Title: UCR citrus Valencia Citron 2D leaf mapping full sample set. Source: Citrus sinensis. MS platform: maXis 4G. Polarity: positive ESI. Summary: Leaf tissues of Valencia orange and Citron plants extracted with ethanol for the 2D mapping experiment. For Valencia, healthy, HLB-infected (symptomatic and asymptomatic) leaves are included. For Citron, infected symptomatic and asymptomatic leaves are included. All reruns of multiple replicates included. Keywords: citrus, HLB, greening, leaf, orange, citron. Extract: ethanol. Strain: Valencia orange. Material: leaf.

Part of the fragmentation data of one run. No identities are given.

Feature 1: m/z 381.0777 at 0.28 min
97.0272   20, 127.0354   34, 144.0152   22, 176.0526   27, 178.0114   22
182.0532   11, 183.0189   17, 186.9666   13, 203.0534   42, 204.0574   28
215.0264   30, 216.0306   26, 218.0339   10, 219.0221   32, 228.9617   26
233.9973   19, 259.0547   20, 260.0453   16, 262.0400   21, 266.0473   25
273.9401   9, 274.0680   21, 276.9911   25, 283.0294   15, 287.0623   13
288.0748   27, 289.0677   31, 296.0554   77, 306.9922   13, 316.0309   25
321.0116   16, 337.0744   14, 381.0773   999

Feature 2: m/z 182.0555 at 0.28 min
90.9442   31, 101.9920   52, 106.9596   52, 141.9570   135, 158.0302   77
159.9659   261, 170.9800   38, 180.0294   63, 182.0555   999

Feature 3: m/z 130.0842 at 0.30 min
84.0397   96, 84.0781   181, 84.9555   22, 85.0643   29, 98.9696   20
112.1066   24, 118.0130   36, 130.0840   999

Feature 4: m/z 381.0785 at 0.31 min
116.0663   104, 128.0685   46, 129.0717   88, 131.0022   78, 132.1360   65
134.0580   101, 145.0746   82, 151.0784   118, 174.0542   49, 174.1088   101
175.0823   85, 176.0698   59, 176.0918   88, 216.9711   52, 221.0504   108
221.0813   69, 221.1323   91, 228.0737   95, 246.0611   65, 263.1079   55
270.0456   62, 293.0453   82, 294.9472   59, 295.9497   62, 319.0983   59
321.1198   65, 338.1251   118, 379.1551   111, 381.0777   999

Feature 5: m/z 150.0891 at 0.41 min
105.0267   84, 106.0359   63, 109.0588   125, 115.0074   104, 131.0648   63
135.0601   49, 150.0883   999

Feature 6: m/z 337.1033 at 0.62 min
122.0338   116, 155.9751   97, 164.9653   82, 193.1237   107, 199.9910   121
206.0045   97, 233.0174   102, 243.9612   121, 248.9933   170, 254.0070   53
259.0109   170, 264.9530   97, 265.0140   150, 275.9336   116, 282.0568   112
292.9559   150, 301.8668   107, 304.0207   97, 317.9344   121, 326.1107   116
337.1009   999

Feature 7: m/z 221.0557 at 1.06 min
100.9280   75, 101.9470   101, 108.0690   136, 125.9659   132, 156.9986   70
159.0764   92, 168.0535   70, 168.9573   75, 169.0576   132, 170.0755   101
181.9737   92, 183.9978   70, 184.8856   70, 185.0824   260, 186.0866   541
187.9518   70, 189.0249   70, 193.9646   92, 196.9690   110, 198.9546   70
204.0526   97, 207.9838   92, 210.0159   92, 212.9297   79, 215.0649   128
216.0184   158, 217.0927   84, 217.9182   101, 221.0564   999

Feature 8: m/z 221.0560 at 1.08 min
77.0029   33, 84.9577   54, 105.0317   34, 107.0624   50, 120.0934   30
134.9990   50, 163.9369   23, 175.0255   56, 180.0423   44, 181.9212   33
185.0784   196, 186.0884   337, 186.1162   26, 187.0905   75, 187.9614   40
191.9657   45, 197.0052   23, 197.0673   54, 198.9705   23, 209.9751   37
211.9261   30, 214.9288   25, 217.1014   28, 221.0573   999

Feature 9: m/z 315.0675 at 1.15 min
101.0182   77, 105.0327   999, 119.0320   45, 123.0428   108, 129.0159   63
130.0187   52, 147.0278   82, 149.0561   162, 186.0667   52, 211.9979   52
233.0289   106

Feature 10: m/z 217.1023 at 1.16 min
82.0249   80, 88.9486   46, 98.9736   63, 105.0322   289, 131.0317   72
134.9973   49, 147.0391   72, 152.9935   46, 153.9820   57, 154.9283   66
159.0095   69, 161.9594   57, 172.0998   57, 181.0778   63, 185.1352   46
187.0134   149, 190.0023   40, 193.0001   57, 194.0864   66, 202.9874   74
209.0591   80, 217.1028   999

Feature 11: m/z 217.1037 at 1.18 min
98.9747   133, 105.0311   148, 116.9457   85, 119.0832   85, 123.1104   155
129.0664   70, 132.9715   78, 133.9665   70, 148.9701   55, 150.9750   81
158.0024   70, 158.9929   152, 159.9981   67, 164.1059   67, 176.0221   118
176.9703   85, 177.0026   85, 178.9999   63, 183.9280   67, 185.0765   104
186.0854   263, 214.9285   52, 215.0934   118, 217.1022   999

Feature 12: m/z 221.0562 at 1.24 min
105.0344   35, 107.0567   24, 108.0668   25, 160.0875   22, 162.9977   22
171.0689   40, 178.9704   17, 179.0225   15, 184.0937   20, 185.0858   109
186.0900   372, 187.0928   88, 188.0672   20, 203.9467   19, 221.0563   999

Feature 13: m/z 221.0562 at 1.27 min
146.0569   27, 185.0806   218, 186.0589   29, 186.0868   629, 187.0906   86
221.0572   999

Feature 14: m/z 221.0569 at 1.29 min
108.0673   26, 133.0840   18, 170.0669   45, 174.0619   20, 185.0549   23
185.0789   273, 186.0876   444, 187.0882   70, 221.0557   999

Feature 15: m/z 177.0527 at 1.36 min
117.0382   132, 130.0109   84, 134.0363   117, 145.0246   160, 146.0301   81
147.9685   90, 158.9509   66, 177.0538   999

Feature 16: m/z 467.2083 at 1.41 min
98.0597   100, 110.0692   71, 155.1066   103, 218.9790   87, 286.1809   45
287.0433   68, 287.7899   52, 295.9915   52, 315.9275   36, 318.0388   87
337.0491   49, 353.0305   61, 362.6651   74, 366.0136   61, 381.1824   45
397.0253   58, 405.0750   42, 410.9974   71, 449.7825   65, 467.2028   999

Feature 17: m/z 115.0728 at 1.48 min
97.0628   999, 98.0671   60, 108.9557   77, 115.0740   775

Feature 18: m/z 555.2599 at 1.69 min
115.9639   33, 145.0272   70, 145.0394   63, 145.8955   31, 161.0952   35
177.0527   148, 223.0973   28, 250.0774   37, 257.0876   39, 350.0922   33
369.9068   33, 371.2203   42, 379.1066   50, 395.9951   39, 405.1263   41
411.1339   50, 441.0435   41, 451.9416   42, 488.0996   48, 490.9513   37
503.0261   39, 514.3152   52, 524.8463   46, 553.1885   24, 555.2642   999

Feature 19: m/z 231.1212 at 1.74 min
107.0607   60, 109.0220   39, 119.0733   58, 131.0670   55, 145.0057   49
148.0871   83, 157.0614   51, 158.0720   111, 186.0684   99, 187.0726   35
203.0888   562, 204.0970   132, 205.0963   44, 231.1196   999

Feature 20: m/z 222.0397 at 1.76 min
115.0036   74, 116.9993   60, 160.0556   53, 186.0649   157, 187.0700   177
188.0747   144, 202.0718   60, 222.0409   999

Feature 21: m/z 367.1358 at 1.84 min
121.0322   100, 126.9982   136, 205.1141   73, 207.0573   82, 215.0209   100
259.0988   50, 261.1413   118, 263.1211   245, 305.1327   95, 306.9606   50
326.0679   77, 332.0316   86, 333.0934   95, 341.0331   86, 353.0196   91
361.9459   91, 365.1167   123, 367.1371   999

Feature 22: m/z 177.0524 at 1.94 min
86.0575   103, 106.9880   118, 128.9475   63, 145.0281   406, 146.0323   354
149.0523   59, 150.0620   177, 167.0184   55, 171.9876   114, 177.0539   999

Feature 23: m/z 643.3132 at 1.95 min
85.0261   73, 130.0974   71, 162.0609   52, 177.0412   57, 208.9687   71
287.8545   59, 323.0178   47, 347.0741   38, 352.9493   28, 376.1454   42
379.1737   71, 381.1507   75, 393.2032   33, 395.1740   35, 402.0924   40
433.1180   57, 438.1142   75, 460.2944   57, 467.1441   40, 495.0515   45
524.0725   59, 595.2358   57, 597.2877   54, 605.0635   42, 629.1428   47
639.3845   57, 640.2860   42, 641.2018   38, 641.2582   186, 643.3185   999

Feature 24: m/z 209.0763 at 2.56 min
113.0171   85, 114.9678   107, 139.0497   90, 145.1695   132, 151.0692   102
155.0040   115, 158.9576   81, 167.0961   128, 172.0249   73, 179.0524   107
185.0214   149, 186.9504   115, 187.0672   137, 189.0314   68, 190.9959   132
191.0500   209, 191.0931   77, 203.0545   81, 209.0763   999

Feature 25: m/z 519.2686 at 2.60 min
99.0436   59, 120.0772   65, 122.1057   65, 146.0631   65, 148.0733   87
149.0772   87, 150.0819   51, 160.0734   577, 182.0793   51, 191.1145   101
191.1327   65, 208.0600   56, 227.1354   90, 247.0076   56, 249.0584   53
252.1470   59, 253.1041   68, 269.1140   65, 273.0061   51, 295.1206   65
305.2420   51, 306.1817   65, 322.1196   53, 358.1252   87, 359.1925   98
383.0057   56, 422.1559   104, 458.2182   65, 474.5129   68, 476.2454   70
481.1773   113, 488.9993   62, 498.4915   70, 499.1682   96, 502.2502   84
519.2687   999

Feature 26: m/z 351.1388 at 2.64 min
85.0201   48, 105.0300   90, 107.0851   55, 108.0885   55, 121.0905   85
122.1008   72, 126.9989   192, 133.0606   70, 151.0772   81, 163.0674   46
166.0469   74, 168.1064   55, 177.0018   48, 177.0459   61, 178.0893   101
181.0828   50, 207.0387   46, 209.0800   57, 214.0335   79, 219.0168   74
223.0468   68, 235.0058   68, 247.1290   940, 248.1245   120, 260.9431   74
261.0645   118, 265.1409   188, 266.0483   81, 295.1949   85, 302.1960   48
312.0639   59, 317.1203   118, 324.0138   59, 327.8550   63, 334.0509   63
351.1381   999

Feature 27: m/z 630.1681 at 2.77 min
85.0222   76, 127.0395   43, 129.0528   71, 147.0621   73, 153.0163   294
177.0535   109, 219.0248   72, 257.0110   43, 269.0328   49, 301.0659   42
303.0838   999, 304.1015   95, 305.0966   73, 323.0195   46, 331.0957   73
337.0494   46, 341.0327   100, 344.0139   54, 359.0399   139, 377.0183   60
377.0520   177, 378.0622   66, 395.0613   127, 402.0878   60, 413.1363   40
449.1450   261, 450.1410   70, 465.1364   156, 476.1146   620, 477.1218   55
483.1191   50, 484.1780   40, 485.1365   59, 611.2064   40, 630.1683   259

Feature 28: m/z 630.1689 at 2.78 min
85.0252   152, 129.0509   206, 147.0625   108, 153.0152   377, 173.9933   72
177.0537   220, 195.0242   101, 201.0029   56, 233.0063   75, 251.0223   60
281.0080   65, 303.0857   999, 304.0854   230, 325.0718   78, 331.0919   103
341.0322   121, 359.0436   121, 360.0445   68, 365.0655   56, 377.0495   345
378.0524   68, 395.0687   144, 419.0654   88, 431.1328   86, 449.1428   129
450.1423   56, 465.1382   111, 466.1361   78, 476.1120   612, 477.1179   105
479.1210   56, 480.1270   52, 483.1171   134, 503.0892   122, 521.0885   115
630.1689   582

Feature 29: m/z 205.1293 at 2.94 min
99.1153   29, 124.0143   55, 154.0703   49, 157.9993   38, 169.0764   63
178.1120   125, 187.0251   29, 187.1143   29, 187.9973   29, 196.0877   41
205.1280   999

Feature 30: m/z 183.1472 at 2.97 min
90.9548   55, 120.0847   51, 130.9645   44, 156.1356   999, 157.1408   133
159.9661   129, 160.9751   80, 183.1479   463

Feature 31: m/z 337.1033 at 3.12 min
93.0552   75, 149.0522   79, 151.1089   101, 176.9472   71, 177.0513   109
178.0498   71, 198.1087   124, 204.0346   101, 207.0570   71, 210.0757   98
211.1368   94, 225.0972   79, 230.1033   94, 231.1031   101, 242.0526   90
247.9981   86, 252.0343   71, 260.9697   64, 274.9684   71, 295.9026   64
296.0334   83, 296.1452   98, 299.0941   90, 300.1101   64, 303.0777   105
312.0811   79, 314.0388   79, 317.1090   109, 317.9807   79, 321.0683   120
325.1213   94, 325.2286   79, 331.2096   79, 335.0846   79, 335.2619   105
337.1047   999

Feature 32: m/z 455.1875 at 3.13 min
105.0257   79, 119.0833   79, 132.9825   38, 152.1061   44, 156.0473   101
177.0489   72, 196.0826   85, 205.1819   72, 207.0344   63, 207.1277   75
213.1530   50, 237.0668   66, 284.0378   82, 309.1284   57, 311.1434   72
339.0929   72, 346.9665   88, 354.0319   60, 365.0818   53, 368.0569   79
369.1505   443, 375.0919   47, 375.1393   57, 376.0233   53, 378.8265   47
385.9907   72, 398.2115   66, 402.8494   97, 411.1251   63, 412.1111   88
417.1652   60, 418.5063   60, 419.1258   60, 441.9763   75, 452.4969   79
455.1860   999

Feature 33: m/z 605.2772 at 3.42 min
109.1002   151, 118.0721   131, 177.1326   166, 219.1590   131, 226.9733   131
233.1645   161, 246.0755   182, 260.1245   161, 281.1757   999, 282.1809   156
299.0602   126, 301.0685   172, 331.1271   141, 341.0467   187, 351.2040   161
389.1937   156, 419.1332   146, 425.2075   182, 443.2234   873, 463.1126   131
479.1621   151, 487.4149   131, 492.7342   161, 497.2611   151, 509.7050   131
520.8942   136, 524.3939   197, 529.7593   172, 535.0598   177, 547.0889   146
555.2542   161, 558.3586   151, 573.9229   151, 576.1567   141, 589.1740   146
605.2773   666

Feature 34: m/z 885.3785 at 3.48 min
118.0618   41, 145.0992   52, 149.0526   52, 185.0907   91, 220.1028   41
224.0999   50, 234.0854   43, 246.0899   50, 249.1096   48, 250.1156   48
250.9171   52, 255.1058   55, 260.1057   72, 285.1375   43, 286.1597   128
288.1500   47, 313.0391   47, 313.1157   41, 327.1024   72, 330.1347   88
355.1249   47, 378.1862   47, 409.0812   43, 534.7917   41, 548.1951   45
576.1944   47, 589.3177   43, 694.0969   64, 711.3607   41, 735.6326   53
736.3734   43, 772.2053   48, 798.3788   57, 802.3406   71, 882.0657   43
885.3783   999

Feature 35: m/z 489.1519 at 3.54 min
166.0817   159, 167.0912   139, 177.0531   875, 196.0731   144, 210.8938   174
219.1038   144, 252.0355   149, 259.0801   159, 293.1468   159, 316.8573   149
335.0918   388, 359.0409   189, 366.0778   194, 390.2653   189, 396.0719   159
415.1981   199, 419.1302   139, 423.9564   154, 432.9797   139, 442.9022   298
461.0081   159, 466.1717   154, 469.2537   144, 470.2063   159, 470.2723   154
471.4129   144, 473.1625   159, 480.1497   999, 485.1962   169, 489.1542   825

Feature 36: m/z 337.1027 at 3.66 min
109.0260   91, 147.0253   91, 156.1027   78, 165.0893   99, 173.9773   83
177.0515   145, 197.0485   95, 200.0181   107, 202.1006   66, 203.0723   128
203.1055   58, 207.0689   111, 211.0206   66, 213.0369   54, 213.0655   58
240.0552   95, 253.1788   78, 255.1386   173, 276.1078   145, 287.0450   87
292.9480   99, 295.1545   54, 297.1169   99, 299.9850   58, 301.1315   95
309.0289   58, 313.9191   66, 315.1505   128, 317.0740   128, 319.2754   74
329.0625   78, 337.1018   999

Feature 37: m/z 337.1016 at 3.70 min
105.0293   62, 123.1061   95, 133.0838   62, 158.9911   79, 160.0707   91
164.0150   116, 201.0563   91, 227.1109   87, 236.9129   87, 250.1546   112
251.9392   158, 255.0971   58, 257.9077   70, 277.0701   54, 277.9840   100
282.0276   145, 289.9539   124, 292.1229   58, 297.9480   149, 303.1557   91
335.3101   75, 337.0990   999

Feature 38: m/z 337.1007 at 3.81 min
98.9724   111, 158.1091   87, 172.0294   63, 175.0317   72, 177.0521   84
201.1702   69, 205.9364   69, 213.0736   72, 216.9734   126, 217.9503   63
220.1051   81, 225.0475   69, 232.0232   93, 243.0879   78, 249.2558   72
251.0484   84, 257.1035   75, 262.0586   72, 265.1223   75, 274.1138   87
282.1382   72, 284.1828   87, 285.2075   78, 289.0989   75, 295.1968   78
299.2067   93, 308.0836   69, 318.0344   87, 326.9790   66, 327.0793   87
328.2009   129, 330.9264   60, 337.1044   999

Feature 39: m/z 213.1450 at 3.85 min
103.0404   394, 109.0268   727, 125.9845   575, 131.9182   696, 136.1196   485
149.9251   969, 150.9415   575, 152.1286   545, 153.0235   788, 158.0244   788
184.0569   817, 191.0195   666, 193.9514   817, 200.1010   757, 205.0710   575
207.0613   999

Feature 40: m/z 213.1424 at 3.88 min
105.0340   72, 125.9892   87, 128.9591   49, 131.9263   61, 131.9732   110
135.1115   137, 172.9532   53, 173.1284   84, 179.0352   84, 194.1170   76
195.1244   99, 200.0963   106, 203.8882   91, 205.0941   80, 213.1449   999
